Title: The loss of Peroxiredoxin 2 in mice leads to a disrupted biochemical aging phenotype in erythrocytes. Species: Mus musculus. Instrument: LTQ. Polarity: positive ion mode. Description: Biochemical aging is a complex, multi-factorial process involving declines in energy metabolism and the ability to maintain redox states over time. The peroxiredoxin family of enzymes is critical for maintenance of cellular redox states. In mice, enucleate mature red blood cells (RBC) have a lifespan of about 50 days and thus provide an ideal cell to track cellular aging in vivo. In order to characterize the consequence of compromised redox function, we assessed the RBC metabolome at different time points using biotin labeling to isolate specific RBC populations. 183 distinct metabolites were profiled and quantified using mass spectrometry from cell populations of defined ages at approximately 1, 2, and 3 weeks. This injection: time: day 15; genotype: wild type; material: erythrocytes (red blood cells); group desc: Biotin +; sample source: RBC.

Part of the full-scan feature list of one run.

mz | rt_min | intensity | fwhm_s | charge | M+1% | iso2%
303.2 | 5.51 | 5.8e4 | 2 | - | - | -
320.1 | 5.51 | 4.7e4 | 5 | - | - | -
672.4 | 5.51 | 2.6e4 | 9 | - | - | -
799.5 | 5.51 | 2.2e4 | 8 | - | - | -
882.3 | 5.51 | 1.9e4 | 6 | - | - | -
652.3 | 5.51 | 1.9e4 | 6 | - | - | -
789.1 | 5.51 | 1.8e4 | 6 | - | - | -
736.3 | 5.51 | 1.7e4 | 7 | - | - | -
734.2 | 5.51 | 1.5e4 | 8 | - | - | -
691.5 | 5.51 | 1.0e4 | 3 | - | - | -
477.4 | 5.51 | 5.7e4 | 2 | - | - | -
610.0 | 5.51 | 3.7e4 | 2 | - | - | -
403.3 | 5.51 | 3.5e4 | 3 | - | - | -
867.0 | 5.51 | 3.3e4 | 2 | - | - | -
560.3 | 5.51 | 2.6e4 | 5 | - | - | -
317.2 | 5.51 | 2.2e4 | 6 | - | - | -
790.3 | 5.52 | 6.8e4 | 5 | - | - | -
476.3 | 5.52 | 4.3e4 | 2 | - | - | -
721.6 | 5.52 | 4.1e4 | 7 | - | - | -
608.3 | 5.52 | 3.2e4 | 2 | - | - | -
760.4 | 5.52 | 2.1e4 | 10 | - | - | -
892.5 | 5.52 | 2.1e4 | 7 | - | - | -
847.6 | 5.52 | 2.1e4 | 3 | - | - | -
917.4 | 5.52 | 1.7e4 | 3 | - | - | -
291.3 | 5.52 | 1.6e4 | 2 | - | - | -
409.9 | 5.53 | 4.6e4 | 6 | - | - | -
694.1 | 5.53 | 3.6e4 | 4 | - | - | -
801.6 | 5.53 | 3.0e4 | 7 | - | - | -
306.4 | 5.53 | 2.9e4 | 8 | - | - | -
708.3 | 5.53 | 2.2e4 | 3 | - | - | -
344.2 | 5.53 | 4.5e4 | 5 | - | - | -
778.3 | 5.53 | 3.5e4 | 3 | - | - | -
779.5 | 5.53 | 3.0e4 | 8 | - | - | -
789.5 | 5.53 | 2.5e4 | 2 | - | - | -
759.7 | 5.53 | 1.7e4 | 7 | - | - | -
131.2 | 5.53 | 1.3e4 | 7 | - | - | -
466.2 | 5.54 | 6.8e4 | 3 | 1 | 41 | -
810.7 | 5.54 | 6.3e4 | 3 | - | - | -
337.2 | 5.54 | 6.0e4 | 3 | - | - | -
335.1 | 5.54 | 6.0e4 | 3 | - | - | -
594.5 | 5.54 | 5.1e4 | 2 | 1 | 59 | -
372.3 | 5.54 | 4.6e4 | 3 | - | - | -
824.5 | 5.54 | 4.4e4 | 4 | - | - | -
804.6 | 5.54 | 4.3e4 | 3 | - | - | -
822.5 | 5.54 | 4.0e4 | 6 | 1 | 81 | -
826.5 | 5.54 | 3.9e4 | 3 | 1 | 61 | -
533.4 | 5.54 | 3.8e4 | 3 | 1 | 42 | -
742.5 | 5.54 | 3.4e4 | 3 | - | - | -
853.9 | 5.54 | 3.1e4 | 2 | - | - | -
688.4 | 5.54 | 2.7e4 | 5 | - | - | -
875.4 | 5.54 | 2.3e4 | 4 | - | - | -
709.5 | 5.54 | 2.3e4 | 4 | - | - | -
645.5 | 5.54 | 2.2e4 | 2 | - | - | -
621.4 | 5.54 | 2.1e4 | 5 | - | - | -
259.2 | 5.54 | 1.9e4 | 3 | - | - | -
910.7 | 5.54 | 1.9e4 | 2 | 1 | 77 | -
928.4 | 5.54 | 1.8e4 | 2 | - | - | -
548.4 | 5.54 | 1.5e4 | 5 | - | - | -
378.4 | 5.55 | 7.6e4 | 2 | - | - | -
844.6 | 5.55 | 6.9e4 | 1 | 1 | 38 | -
331.4 | 5.55 | 6.6e4 | 3 | - | - | -
792.5 | 5.55 | 6.6e4 | 2 | - | - | -
641.7 | 5.55 | 5.9e4 | 4 | - | - | -
796.4 | 5.55 | 5.5e4 | 1 | - | - | -
468.2 | 5.55 | 5.2e4 | 3 | - | - | -
512.4 | 5.55 | 5.0e4 | 2 | 1 | 38 | -
843.7 | 5.55 | 4.9e4 | 2 | - | - | -
904.3 | 5.55 | 4.5e4 | 4 | - | - | -
462.2 | 5.55 | 3.9e4 | 3 | - | - | -
612.2 | 5.55 | 3.9e4 | 2 | - | - | -
408.3 | 5.55 | 3.8e4 | 4 | - | - | -
485.2 | 5.55 | 3.7e4 | 2 | - | - | -
753.4 | 5.55 | 3.7e4 | 4 | 1 | 70 | -
860.5 | 5.55 | 3.7e4 | 2 | - | - | -
556.2 | 5.55 | 3.6e4 | 3 | - | - | -
536.2 | 5.55 | 3.6e4 | 3 | - | - | -
821.5 | 5.55 | 3.3e4 | 4 | - | - | -
432.3 | 5.55 | 3.3e4 | 3 | - | - | -
782.6 | 5.55 | 3.3e4 | 3 | - | - | -
349.3 | 5.55 | 3.0e4 | 5 | - | - | -
744.5 | 5.55 | 2.9e4 | 3 | - | - | -
617.8 | 5.55 | 2.8e4 | 3 | - | - | -
475.3 | 5.55 | 2.7e4 | 2 | - | - | -
888.5 | 5.55 | 2.7e4 | 3 | - | - | -
848.2 | 5.55 | 2.6e4 | 4 | - | - | -
733.3 | 5.55 | 2.4e4 | 3 | - | - | -
574.3 | 5.55 | 2.3e4 | 5 | - | - | -
561.5 | 5.55 | 2.3e4 | 4 | - | - | -
874.3 | 5.55 | 2.2e4 | 4 | - | - | -
702.5 | 5.55 | 2.2e4 | 4 | - | - | -
755.4 | 5.55 | 2.2e4 | 8 | - | - | -
673.2 | 5.55 | 2.2e4 | 5 | - | - | -
880.5 | 5.55 | 1.9e4 | 5 | - | - | -
849.6 | 5.55 | 1.8e4 | 2 | - | - | -
884.7 | 5.55 | 1.7e4 | 3 | - | - | -
841.5 | 5.55 | 1.6e4 | 5 | - | - | -
730.5 | 5.55 | 1.5e4 | 5 | - | - | -
913.3 | 5.55 | 1.5e4 | 3 | - | - | -
718.6 | 5.55 | 1.4e4 | 2 | - | - | -
237.2 | 5.55 | 1.2e4 | 7 | - | - | -
